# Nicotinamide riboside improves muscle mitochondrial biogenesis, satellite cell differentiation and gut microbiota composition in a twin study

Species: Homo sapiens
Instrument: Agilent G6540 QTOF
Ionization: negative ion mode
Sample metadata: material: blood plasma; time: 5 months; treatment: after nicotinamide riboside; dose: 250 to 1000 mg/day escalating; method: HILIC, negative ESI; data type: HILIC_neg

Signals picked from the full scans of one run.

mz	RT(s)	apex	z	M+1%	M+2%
482.993	291	1.1e3	-	-	-
522.997	291	1.0e3	-	-	-
268.988	291	1.3e3	-	-	-
619.002	293	1.0e3	-	-	-
474.992	293	8.9e2	-	-	-
186.103	295	1.3e3	-	-	-
421.003	295	9.0e2	-	-	-
514.988	295	1.0e3	-	-	-
540.999	295	8.9e2	-	-	-
480.997	295	8.9e2	-	-	-
672.989	296	9.2e2	-	-	-
414.994	296	1.3e3	-	-	-
578.997	296	9.4e2	-	-	-
552.998	296	9.4e2	-	-	-
324.985	298	1.3e3	-	-	-
379.002	298	1.2e3	-	-	-
506.995	298	1.1e3	-	-	-
474.997	298	1.0e3	-	-	-
514.996	298	9.7e2	-	-	-
494.988	298	1.1e3	-	-	-
540.990	298	1.1e3	-	-	-
342.989	298	9.9e2	-	-	-
298.995	298	9.5e2	-	-	-
440.996	299	1.4e3	-	-	-
436.987	299	9.9e2	-	-	-
456.994	299	1.2e3	-	-	-
556.993	299	1.1e3	-	-	-
156.053	299	9.5e2	-	-	-
529.002	299	9.3e2	-	-	-
212.993	299	9.3e2	-	-	-
418.994	300	1.2e3	-	-	-
586.995	300	1.1e3	-	-	-
256.990	300	1.0e3	-	-	-
468.994	300	9.6e2	-	-	-
484.999	300	9.0e2	-	-	-
572.995	301	1.2e3	-	-	-
568.998	301	1.1e3	-	-	-
500.994	301	1.1e3	-	-	-
478.997	301	1.1e3	-	-	-
657.001	301	1.2e3	-	-	-
394.988	301	1.2e3	-	-	-
470.996	301	1.1e3	-	-	-
334.998	301	1.1e3	-	-	-
733.005	301	1.1e3	-	-	-
669.005	301	1.1e3	-	-	-
410.994	301	1.0e3	-	-	-
262.993	301	1.0e3	-	-	-
606.999	301	1.0e3	-	-	-
462.992	301	9.7e2	-	-	-
591.001	301	9.5e2	-	-	-
557.004	301	9.3e2	-	-	-
354.992	301	9.2e2	-	-	-
412.985	301	9.1e2	-	-	-
404.997	301	8.9e2	-	-	-
458.991	302	1.2e3	-	-	-
291.007	302	1.1e3	-	-	-
644.995	302	1.1e3	-	-	-
226.995	302	1.1e3	-	-	-
388.997	302	1.0e3	-	-	-
296.996	302	9.8e2	-	-	-
548.998	302	9.6e2	-	-	-
719.006	302	9.6e2	-	-	-
797.003	302	9.4e2	-	-	-
839.014	302	9.4e2	-	-	-
286.992	302	9.4e2	-	-	-
360.992	302	9.3e2	-	-	-
599.001	302	9.3e2	-	-	-
402.998	302	1.2e3	-	-	-
590.994	302	1.1e3	-	-	-
348.993	302	9.9e2	-	-	-
627.003	302	9.3e2	-	-	-
594.980	302	9.2e2	-	-	-
328.999	302	9.0e2	-	-	-
488.995	303	1.2e3	-	-	-
384.997	303	9.7e2	-	-	-
456.987	303	9.1e2	-	-	-
490.997	304	1.2e3	-	-	-
370.997	304	1.1e3	-	-	-
332.998	304	9.8e2	-	-	-
761.008	304	9.7e2	-	-	-
292.989	304	9.5e2	-	-	-
486.996	304	9.3e2	-	-	-
330.985	304	1.1e3	-	-	-
584.996	305	1.1e3	-	-	-
448.995	305	1.0e3	-	-	-
542.994	306	9.4e2	-	-	-
423.003	306	1.2e3	-	-	-
482.996	307	9.2e2	-	-	-
630.998	307	9.2e2	-	-	-
662.987	307	9.0e2	-	-	-
318.989	308	1.2e3	-	-	-
432.996	308	1.2e3	-	-	-
765.001	308	9.4e2	-	-	-
412.991	309	1.0e3	-	-	-
480.992	309	9.3e2	-	-	-
346.994	309	9.2e2	-	-	-
650.999	309	8.9e2	-	-	-
620.998	309	9.3e2	-	-	-
522.997	309	9.2e2	-	-	-
537.004	309	9.2e2	-	-	-
